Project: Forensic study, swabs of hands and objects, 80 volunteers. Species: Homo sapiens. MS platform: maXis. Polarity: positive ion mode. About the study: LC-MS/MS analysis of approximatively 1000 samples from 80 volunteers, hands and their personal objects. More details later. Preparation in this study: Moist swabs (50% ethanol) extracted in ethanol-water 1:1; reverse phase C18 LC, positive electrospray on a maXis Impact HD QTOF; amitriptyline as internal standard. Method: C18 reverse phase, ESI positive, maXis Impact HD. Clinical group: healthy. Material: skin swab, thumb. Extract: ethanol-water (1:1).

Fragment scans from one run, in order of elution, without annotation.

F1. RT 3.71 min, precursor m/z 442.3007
442.2991=999;147.0994=301;103.0748=161;129.0920=149;173.1168=131;
425.2801=131;357.1184=95;187.1499=92;273.1786=90;133.0827=87;
138.0845=87;352.1321=83;264.1210=82;440.2057=82;148.1038=80;
267.1503=80;382.2530=80;434.2617=80;159.1123=79;177.1146=79;
225.1082=79;301.0399=79;139.0721=78;243.1421=78;315.2449=78;
320.1060=78;356.1123=78;363.1694=78

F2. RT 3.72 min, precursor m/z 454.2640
237.1099=999;261.1218=917;238.1168=696;437.2276=613;454.2642=582;
451.2708=506;146.0496=493;240.0789=487;437.2423=468;239.0879=462;
261.1432=436;181.0543=430;327.1761=424;440.4351=424;173.0800=411;
421.2209=411;197.1127=398;279.1081=398;167.0288=392;307.1514=392;
195.1361=386;452.2588=386;397.1528=379;94.0737=373;213.1184=367;
312.1044=367;409.2592=367;206.0976=360

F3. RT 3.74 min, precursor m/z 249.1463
249.1476=999;164.9779=321;162.9923=296;155.1108=272;196.0926=272;
213.0459=264;149.1288=256;145.0999=244;159.0573=244;207.1336=244;
168.0226=240;109.1003=227;189.1268=223;153.0972=219;202.1204=219;
247.0760=219;227.1889=215;133.0461=211;241.0297=207;138.9760=199;
203.0512=199;226.0906=166;228.1037=162;233.1148=162;243.0988=118;
247.1041=73;231.8932=65;169.0238=61

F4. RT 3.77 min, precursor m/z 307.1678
307.1654=999;196.0621=633;202.1120=600;133.0617=581;108.0522=568;
174.1064=542;291.1143=496;143.0955=490;251.1518=477;213.1070=470;
83.0856=444;183.1791=411;291.2064=405;117.0966=398;107.0730=392;
171.0640=392;291.1414=392;233.1301=379;291.2431=379;293.1732=379;
305.1170=379;163.1066=372;98.0974=366;107.0487=366;196.0844=366;
291.1849=366;187.0005=359;243.1609=359

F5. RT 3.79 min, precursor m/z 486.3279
486.3284=999;147.0998=270;103.0723=251;99.0427=143;434.2661=141;
129.0894=124;138.0239=117;466.2301=111;283.2215=110;87.0434=106;
124.0834=104;469.3043=104;469.2611=100;259.1950=99;274.0930=99;
405.7963=99;445.6993=99;163.1117=97;254.0806=95;483.2804=95;
97.0605=93;125.0997=93;153.0889=93;191.1270=93;242.1019=93;
402.1484=92;213.0866=90;138.0589=89

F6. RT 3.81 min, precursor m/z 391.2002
245.1392=999;173.0804=643;373.1881=593;347.2031=519;149.1336=480;
227.1188=475;111.0419=470;101.0548=460;323.1220=406;155.0662=371;
171.1029=361;167.0319=356;299.0876=356;207.0820=326;259.1244=326;
293.1866=326;245.1735=322;263.1684=322;319.1536=322;370.0816=322;
129.0559=317;252.1228=312;217.1362=307;273.0374=307;289.1197=307;
218.0775=302;263.1412=302;233.0844=297

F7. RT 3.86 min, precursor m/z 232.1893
217.1020=999;232.1871=560;221.0227=505;100.0759=426;220.0751=414;
107.0913=390;155.0717=366;171.1183=366;99.0821=347;210.0964=347;
175.0095=329;206.9903=329;123.1225=323;230.0712=323;206.1246=317;
173.0784=311;106.0841=292;203.1048=268;116.0061=262;107.0501=250;
191.1192=244;83.0819=231;185.0859=219;146.0759=207;160.9883=207;
201.0222=171;157.0801=134;185.1048=110

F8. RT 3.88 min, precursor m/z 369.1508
369.1470=999;117.0877=827;367.2025=802;357.1121=444;233.1115=414;
367.2568=399;269.2760=379;247.0601=373;193.1240=368;169.0547=363;
125.0639=353;183.0977=353;300.0886=353;157.0702=343;273.2079=338;
297.1374=338;99.0386=328;219.0942=328;151.0354=323;211.0483=323;
277.0923=323;352.1841=318;260.8807=313;81.0739=308;349.1872=303;
222.0791=298;233.1783=298;230.0621=288

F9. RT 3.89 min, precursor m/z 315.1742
315.1787=999;213.1008=483;295.7037=464;164.0827=445;173.1029=425;
285.0943=412;278.1522=406;296.1620=406;251.1261=387;139.1118=380;
313.1305=380;114.0511=374;125.0972=374;149.0612=374;150.0939=374;
308.1624=367;313.1678=367;174.0248=361;231.0401=361;201.1181=354;
252.9344=354;268.1648=354;165.0645=335;287.0983=329;198.8775=316;
202.0806=316;206.0790=316;116.0682=309

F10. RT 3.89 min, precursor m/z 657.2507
181.0495=999;199.0639=744;343.1127=542;339.1089=327;167.0986=318;
110.0303=309;133.0620=300;487.1698=291;407.1933=287;165.0849=282;
182.0586=282;101.0627=269;363.1713=269;311.1497=264;365.1797=264;
654.2849=264;175.0792=260;185.0535=260;283.1074=260;326.0944=260;
349.1976=260;377.0007=260;380.0484=260;415.1352=260;639.3533=260;
169.0857=255;207.1019=255;276.1566=255

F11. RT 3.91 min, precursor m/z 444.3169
444.3160=999;131.1056=357;427.2833=237;427.2110=228;243.1049=190;
400.9492=188;148.1106=176;223.1916=176;318.2841=176;225.1460=163;
99.0482=158;287.1212=156;428.2841=156;425.2124=149;429.2802=149;
117.0934=147;156.0952=145;263.1882=145;147.1020=142;165.0596=142;
227.1320=140;383.2643=140;437.9731=140;442.2107=140;124.0811=138;
337.1171=138;123.0426=136;193.0507=136

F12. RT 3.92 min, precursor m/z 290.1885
202.1059=999;290.1844=892;193.1329=493;123.1154=412;223.8200=404;
284.1826=270;102.0891=241;143.0899=225;81.0728=207;243.1566=205;
145.0490=199;243.0959=191;138.0847=184;128.1080=176;84.9588=173;
273.1296=170;192.0551=168;195.1974=168;206.1507=168;250.1510=168;
257.1700=165;144.0555=163;145.0719=163;129.1135=160;280.0956=160;
133.1012=155;124.1187=152;227.1010=152

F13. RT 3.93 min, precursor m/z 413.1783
413.1758=999;411.1676=263;233.1453=258;394.1718=209;227.1621=206;
285.1284=185;351.2229=185;297.2651=183;239.1263=178;209.0407=173;
361.2447=167;411.2545=167;143.1075=165;231.1372=165;205.1273=162;
331.1943=162;313.2120=155;397.2602=155;233.0907=152;236.0989=152;
277.1689=152;174.1956=147;184.1301=147;377.2253=147;141.0484=144;
153.0880=144;204.1519=144;259.0863=144

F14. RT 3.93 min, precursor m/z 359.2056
359.2031=999;357.2826=114;216.1240=107;116.0578=85;143.0932=81;
146.0810=79;330.6808=79;169.1274=75;202.1177=75;307.2458=74;
120.9044=72;244.0949=72;165.0750=70;189.1105=70;329.0958=70;
348.1375=70;321.2170=69;125.0947=67;75.0475=66;99.0962=66;
123.1221=66;294.0487=66;103.0974=65;109.9679=65;321.2491=65;
168.0304=63;219.1005=63;234.0629=63

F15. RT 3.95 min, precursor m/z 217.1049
217.1082=999;99.0815=417;155.0698=327;199.1030=274;171.0094=267;
111.0453=229;171.0848=229;177.0168=222;198.1216=222;127.1065=210;
206.1107=199;163.0431=195;201.0874=184;213.0402=184;173.0587=176;
215.1227=176;171.1108=169;180.7790=169;173.0757=154;158.9570=150;
174.9520=143;170.1215=139;199.0236=26

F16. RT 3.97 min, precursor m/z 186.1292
163.1146=999;181.1217=607;145.1072=468;186.1295=415;182.1256=145;
151.0700=131;121.0665=124;139.1094=116;143.9980=116;107.9653=114;
164.1310=112;127.0908=110;93.0354=108;99.0485=108;169.1322=108;
163.0505=102;181.1504=97;146.0087=95;99.0762=93;123.1196=93;
180.0153=93;164.1081=89;114.9722=87;125.9904=85;128.1010=83;
162.0083=81;162.0949=75;181.9433=73

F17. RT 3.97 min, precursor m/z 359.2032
359.2026=999;357.2135=347;323.1854=194;184.1432=192;250.1510=192;
159.0708=182;167.1423=182;156.1000=177;339.1491=177;163.0723=175;
143.0834=172;305.1963=172;213.9286=165;325.2441=165;332.1458=165;
195.0859=162;233.1327=160;263.1975=160;203.1104=157;103.0427=153;
185.0815=153;146.0831=148;162.0063=148;167.1217=148;233.0659=148;
301.1397=148;178.9924=143;262.1472=143

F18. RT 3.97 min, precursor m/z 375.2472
242.2097=999;243.2124=274;375.2485=239;198.1800=117;125.1017=77;
224.1931=64;171.0455=58;195.1414=55;334.7194=53;324.6708=51;
184.1259=48;91.0425=47;339.1844=47;329.1600=47;154.1219=45;
269.1813=45;123.1152=45;191.1192=45;284.2289=45;299.1801=45;
110.0386=44;127.0726=43;129.0952=43;187.1306=43;206.0076=42;
210.9876=42;231.0189=42;215.1486=41

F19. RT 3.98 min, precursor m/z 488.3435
299.1319=999;327.1326=805;109.0316=776;147.0988=728;226.1351=679;
355.0474=679;468.2403=679;205.1212=669;263.1137=669;183.0927=650;
140.1689=640;336.1575=621;389.2060=611;149.0982=602;123.0799=572;
435.2477=572;270.1215=563;108.0954=553;259.0505=553;449.1170=553;
480.7020=553;485.1622=553;143.0715=543;217.0773=543;238.0818=543;
440.0635=543;143.1000=534;239.1381=534

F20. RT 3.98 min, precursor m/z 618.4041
618.4040=999;103.0746=376;173.1134=210;586.3739=171;170.1575=145;
339.1162=144;522.6940=142;174.1323=140;109.0648=138;447.0635=134;
615.2797=132;507.1410=126;157.1001=124;302.1340=122;368.2326=122;
175.1253=120;323.2003=120;371.2639=118;165.1385=116;196.0923=116;
195.1165=114;391.1969=114;147.1001=112;482.1414=112;604.3198=112;
104.0825=111;133.0826=111;187.1171=111

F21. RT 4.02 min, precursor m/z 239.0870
239.0874=999;171.1468=199;205.1155=168;198.1016=165;212.1065=163;
177.1196=160;199.1382=158;163.0733=156;217.1124=148;153.0010=146;
143.1095=141;207.0817=141;180.1431=134;123.0843=126;147.1180=126;
165.0185=126;174.9595=126;178.1715=122;229.1132=122;94.9471=114;
195.0636=112;164.0622=109;138.0400=107;157.0253=107;221.1172=105;
94.0543=100;105.8953=97;130.0727=87

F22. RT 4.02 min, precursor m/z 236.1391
236.1395=999;190.0516=247;176.0788=230;225.1099=230;203.0816=213;
128.0537=209;196.0978=203;121.0659=199;226.0723=199;181.0380=196;
173.1342=189;219.0970=189;113.0407=185;200.0313=172;218.1089=172;
206.9816=168;136.0506=165;145.0159=165;223.1051=165;142.1222=161;
105.0704=155;173.0845=151;219.1411=141;224.0593=141;123.0821=134;
198.1800=106;179.0535=86;212.0660=62

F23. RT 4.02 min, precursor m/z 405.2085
403.2276=999;387.1969=397;227.1276=180;213.1142=165;157.0797=164;
403.2865=143;97.1034=140;388.2054=138;231.1183=122;314.1372=109;
302.1097=100;187.1020=99;366.6816=97;123.1328=95;278.0990=95;
199.1017=89;268.0768=89;176.0973=88;345.1925=88;109.0108=86;
198.1408=85;154.1441=84;197.1180=83;257.0578=83;217.1057=80;
141.0811=79;171.0974=79;214.1234=79

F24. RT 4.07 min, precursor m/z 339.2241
339.2224=999;337.0999=234;142.0542=205;265.1398=185;228.1458=183;
172.1394=178;276.1570=178;174.1614=171;337.1965=161;135.0946=156;
324.7000=156;139.0768=154;306.6884=154;123.0823=149;153.0948=149;
311.1347=149;109.0650=146;131.0496=144;161.0617=141;281.1711=136;
337.1501=136;313.1415=129;320.9034=127;159.1174=124;133.1011=122;
262.1058=122;251.0950=117;263.1851=115

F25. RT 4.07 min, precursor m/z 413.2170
413.2118=999;411.2347=342;193.0591=290;195.0862=290;79.0658=282;
125.0574=260;370.7169=260;185.0954=249;214.1209=249;184.1246=245;
165.1260=241;245.1474=234;345.2281=230;237.1109=227;267.1180=227;
155.1070=223;295.0721=223;381.1736=223;112.0497=215;183.0284=215;
194.1018=215;222.0853=215;159.1024=212;359.2125=212;117.1051=208;
137.1053=208;189.1231=208;259.0733=208

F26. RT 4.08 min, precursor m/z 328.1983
202.1016=999;123.1167=757;257.1592=751;328.2029=704;243.1442=589;
256.8176=537;216.1189=497;143.0951=491;184.1354=462;245.1536=456;
265.1689=456;251.1391=427;144.1055=416;261.8293=410;111.0461=387;
241.1316=387;227.1320=381;165.0469=375;192.1321=375;204.1121=375;
167.1014=370;250.1603=364;127.1087=352;161.1172=352;167.1348=352;
215.1023=352;226.0398=352;326.6515=347

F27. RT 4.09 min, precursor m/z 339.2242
339.2236=999;281.2203=128;215.1488=112;337.1021=109;234.1234=89;
259.1371=88;204.1403=85;337.1976=83;286.1595=81;223.1380=78;
143.0526=77;275.1337=76;198.1825=75;244.1039=75;163.1547=72;
109.0628=71;193.0866=71;199.1861=70;258.1205=69;114.0894=67;
125.0595=67;142.0492=67;197.1070=65;269.1065=65;290.7985=64;
133.0598=63;161.0944=63;199.0571=63

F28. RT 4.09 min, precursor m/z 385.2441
89.0591=999;103.0755=993;133.0836=695;147.0986=614;99.0420=574;
213.1503=482;341.2466=448;383.2061=442;284.2540=419;365.8792=402;
193.1308=396;331.1505=396;202.1059=385;258.1013=385;184.1364=379;
209.0864=379;199.1300=368;199.1553=362;314.1376=362;327.1106=356;
365.2027=356;352.2269=350;369.2377=350;90.0589=344;125.0929=344;
183.1063=344;228.1186=344;255.0953=344

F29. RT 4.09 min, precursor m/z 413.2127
413.2123=999;153.0577=137;345.1133=131;370.1695=131;184.1137=121;
219.1767=121;146.1049=117;143.1060=116;109.0566=114;327.1581=114;
123.1175=111;278.1060=107;323.0934=107;355.1975=106;245.1335=104;
231.0976=101;235.1282=101;245.0602=101;379.2313=99;93.0642=97;
140.0843=97;341.6581=97;285.0911=96;136.1177=94;241.1530=94;
395.2534=94;249.1393=92;257.8012=92

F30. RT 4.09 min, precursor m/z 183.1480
156.1355=999;167.0011=489;139.1095=312;132.9726=290;111.0293=282;
105.0645=273;147.0410=269;109.0711=255;137.0935=242;139.0744=238;
141.9515=238;138.0869=233;183.1487=233;138.0401=229;99.9647=211;
165.0876=185;137.1284=176;155.9760=176;142.0581=158;181.1559=136

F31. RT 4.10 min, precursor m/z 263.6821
193.1351=999;193.1556=971;155.1058=930;245.0708=888;204.8026=874;
217.1156=874;167.0730=846;245.1081=846;123.1131=833;138.9923=833;
244.1070=833;133.0850=819;93.0661=777;188.1028=777;148.1157=763;
247.1573=763;203.1078=749;218.1479=749;229.0082=749;143.0968=736;
205.1242=736;262.1056=708;170.0850=694;223.0222=694;145.0950=680;
223.0935=680;205.0787=666;248.1269=666

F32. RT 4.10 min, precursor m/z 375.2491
242.2104=999;198.1858=945;217.1418=558;212.1972=362;375.2507=334;
359.2477=280;97.1055=267;199.1878=235;213.1154=222;373.2118=215;
243.2150=211;281.1709=174;221.1056=155;309.2068=153;372.1495=153;
227.1259=144;178.0656=142;212.0894=142;369.1643=140;144.1006=136;
321.2629=134;198.2278=129;199.1440=129;167.1064=127;213.1909=127;
297.1790=127;125.9057=125;143.1100=125

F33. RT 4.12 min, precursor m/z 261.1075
261.1093=999;197.1017=156;231.1251=147;97.9911=143;207.0336=141;
174.0461=139;166.0444=134;243.2136=125;245.7406=125;202.1078=123;
213.1505=121;95.0480=119;237.0314=117;243.1361=117;161.0592=114;
227.0392=101;227.1171=101;182.1179=95;102.0928=92;243.1640=90;
165.1210=88;167.0629=84;234.0294=75;215.0732=68;186.1235=57;
211.1267=55;192.9956=48

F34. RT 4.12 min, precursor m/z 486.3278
486.3253=999;103.0749=251;147.0988=196;133.0859=129;239.0894=95;
243.1516=87;195.1140=78;274.1720=73;450.5092=72;208.0502=70;
484.2091=69;125.0552=68;344.1173=68;139.0722=67;165.0884=67;
327.2015=67;461.3156=67;89.0620=65;226.0638=65;484.3002=65;
151.0406=64;229.9299=64;287.1729=64;185.1160=62;314.0322=62;
207.1339=61;484.3515=61;104.0777=60

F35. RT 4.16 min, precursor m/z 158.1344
158.1348=999;128.1066=392;129.1111=304;142.1211=300;139.1095=242;
114.0925=189;143.1334=153;140.1195=147;144.0887=147;113.9599=144;
155.1269=144;86.0597=141;136.1014=139;154.1294=80

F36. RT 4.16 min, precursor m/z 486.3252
486.3235=999;147.0973=886;103.0742=457;104.0583=414;283.0807=408;
159.0897=398;215.0963=387;148.1012=381;213.1212=381;429.2759=338;
205.0843=333;212.1918=328;125.0951=317;451.3149=317;177.1251=311;
297.1893=311;407.6882=311;99.0386=301;117.0835=301;193.1252=301;
269.1636=295;338.2749=295;447.0891=295;245.1610=285;325.1010=285;
131.1064=279;260.0307=279;341.1658=279

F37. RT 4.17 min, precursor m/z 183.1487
159.9709=999;156.1378=957;183.1498=494;144.0076=308;115.0042=298;
159.0722=271;161.9736=260;157.1425=250;125.0662=223;129.0681=213;
167.0884=197;131.9773=181;145.1022=170;158.0234=165;157.0204=106;
151.0795=69;99.9567=32

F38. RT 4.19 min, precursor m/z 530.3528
530.3528=999;103.0734=322;147.1047=233;353.2244=167;315.2542=162;
133.0857=154;395.7519=152;89.0570=147;161.1121=135;104.0766=130;
213.2071=128;333.0707=126;498.2812=126;233.0845=124;144.0864=122;
283.1747=120;433.2137=120;337.2493=119;177.1094=117;90.0628=113;
380.0992=113;461.9348=113;163.0304=111;227.1127=111;240.1048=109;
493.3061=109;372.1191=107;327.1870=105

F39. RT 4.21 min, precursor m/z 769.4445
337.2454=999;212.1993=364;280.2453=361;279.2346=287;315.2614=273;
542.2213=243;550.1749=243;284.8196=230;744.2363=230;304.2113=223;
334.2353=223;180.0795=219;153.1022=213;300.1579=209;491.1539=209;
167.0012=203;199.1919=203;553.1631=203;141.0908=199;219.0563=199;
265.1204=199;372.2304=199;217.0894=196;294.1338=196;343.1592=192;
646.7039=192;167.0757=189;208.0817=186

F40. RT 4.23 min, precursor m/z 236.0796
236.0801=999;155.0713=159;163.0265=98;214.0849=85;145.0168=70;
217.1057=51;185.0536=44;185.0161=43;141.0222=42;173.0769=37;
181.0293=34;100.9916=33;111.0942=32;226.1114=30;181.0565=29;
221.0672=29;168.0637=28;153.0209=27;159.0640=27;169.0134=27;
115.0447=27;161.0061=27;230.0797=27;175.0938=26;166.0750=26;
167.0069=26;214.8573=25;137.0353=25

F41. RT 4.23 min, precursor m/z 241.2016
241.2025=999;123.1148=107;124.1206=47;140.1421=39;139.1189=38;
95.0828=38;204.1148=28;177.0907=27;206.9132=22;104.0279=22;
213.9491=21;81.0757=20;215.1284=20;198.0963=18;207.0905=18;
163.0722=17;190.1121=17;203.1301=17;148.0746=17;156.1374=17;
158.1609=17;167.1038=17;178.1292=17;203.2495=17;128.0764=17;
164.0802=17;85.0815=16;177.1595=16

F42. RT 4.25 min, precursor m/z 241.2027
241.2018=999;123.1165=78;140.1422=71;189.0417=36;123.0865=33;
231.1035=31;133.1032=30;81.0711=30;121.1074=29;195.0966=29;
185.1129=28;203.0169=28;157.0602=27;203.1235=27;105.0297=26;
166.0312=26;183.0873=26;167.0985=24;141.1685=24;180.0417=23;
95.0831=22;162.0544=22;84.0815=21;125.0905=21;223.1289=21;
109.1001=21;164.0803=21;197.1208=21

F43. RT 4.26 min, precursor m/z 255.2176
255.2187=999;123.1178=311;239.1286=236;151.0769=152;163.0740=146;
162.1025=134;201.0560=128;235.1036=123;202.1003=119;213.0818=117;
153.1240=108;88.0740=106;85.0649=104;148.0744=104;219.2030=104;
109.1043=102;145.1021=101;216.0797=99;111.0690=97;124.1208=97;
123.0468=91;181.1531=90;179.1120=88;195.1358=88;164.0775=84;
223.1081=84;210.1799=82;237.2237=79

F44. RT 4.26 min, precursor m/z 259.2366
198.1835=999;259.2369=745;243.1584=398;169.1218=273;197.1096=242;
220.1782=236;109.1031=227;199.1949=224;203.0764=215;248.1141=211;
242.2035=202;230.1615=196;249.0889=196;241.1435=193;227.1225=184;
95.0847=181;173.0558=178;85.0594=175;161.0942=172;117.0920=169;
174.1559=165;123.0801=162;139.0789=162;109.0607=159;188.9734=153;
225.1356=150;226.1650=147;121.8853=144

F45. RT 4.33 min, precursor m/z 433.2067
433.2034=999;155.0687=519;188.0841=294;254.1600=277;209.0867=273;
387.2329=266;177.1122=252;217.1110=245;233.1090=242;202.0952=238;
153.0925=214;361.1877=214;390.3569=210;274.1096=207;156.1129=203;
168.1413=203;235.1561=203;249.1429=200;309.1934=200;168.0563=196;
173.0834=196;179.0381=196;421.3726=196;207.0509=193;209.1217=193;
287.0956=193;209.0666=189;296.9329=189

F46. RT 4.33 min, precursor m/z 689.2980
689.2892=999;443.1832=360;444.1812=349;578.2159=269;241.1133=261;
200.0094=247;229.0808=240;293.1258=236;538.2343=236;209.1212=229;
331.1475=229;388.1606=229;615.4258=229;303.1748=222;351.1076=222;
674.3823=222;347.1777=218;140.1174=214;207.1338=214;380.0609=214;
284.1191=211;549.2712=211;305.1519=207;311.1224=207;227.0544=203;
461.3245=203;600.3500=203;328.1302=200

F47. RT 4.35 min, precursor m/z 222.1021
222.0989=999;179.1071=424;214.1064=412;177.1253=388;203.0768=388;
193.0840=351;137.0587=321;119.0492=309;150.0113=303;135.1177=291;
180.8004=291;135.0069=272;130.9950=212;149.0147=212;217.0748=200;
135.0230=170

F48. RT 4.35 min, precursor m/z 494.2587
477.2237=999;491.3002=737;478.2260=659;127.1087=652;199.1021=638;
192.1597=574;155.0747=531;97.1056=510;272.1973=510;491.2683=510;
90.0647=489;264.0242=489;89.0593=482;165.0801=482;175.1203=482;
289.1671=482;81.0310=468;245.1768=468;290.1855=468;159.0798=460;
223.0937=460;239.1662=460;245.1145=453;246.1832=453;265.0783=453;
474.3043=453;167.0860=439;351.1817=439

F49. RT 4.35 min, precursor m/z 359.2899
256.2272=999;167.0639=781;95.0860=655;118.9408=638;199.1330=621;
134.0684=604;215.1261=588;202.1204=579;163.0709=562;289.0860=546;
149.0657=529;321.2311=529;92.0545=512;137.0564=512;149.1070=512;
159.0021=504;163.0914=504;204.0752=504;207.0850=504;222.2838=504;
285.1249=504;178.0790=495;159.1200=487;139.0745=479;336.8618=479;
189.0858=470;222.1031=470;177.0856=462

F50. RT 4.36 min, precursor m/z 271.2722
212.1991=999;271.2721=531;213.2011=188;155.1353=65;123.1155=60;
119.1358=41;212.1616=40;159.9910=39;237.1166=37;253.1368=36;
261.0862=36;107.0474=35;109.0690=35;191.1019=35;121.0244=34;
214.2068=33;175.0779=32;97.0663=32;240.7517=32;125.0550=30;
88.0752=29;129.8235=29;213.0630=29;178.0097=28;164.1336=28;
253.1146=28;114.0978=27;183.8682=27

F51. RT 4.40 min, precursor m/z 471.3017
202.1004=999;471.3085=823;469.2422=768;241.1900=434;328.1691=428;
159.0721=417;157.0877=406;234.0990=406;464.0730=406;110.0699=395;
185.0075=384;209.1179=384;109.0649=379;107.0913=368;217.0159=362;
289.1296=362;329.2251=362;187.0872=346;114.0915=324;202.0806=324;
242.1418=324;275.1435=324;417.2563=324;210.1137=318;216.1441=318;
111.0837=307;265.0877=307;371.2193=307
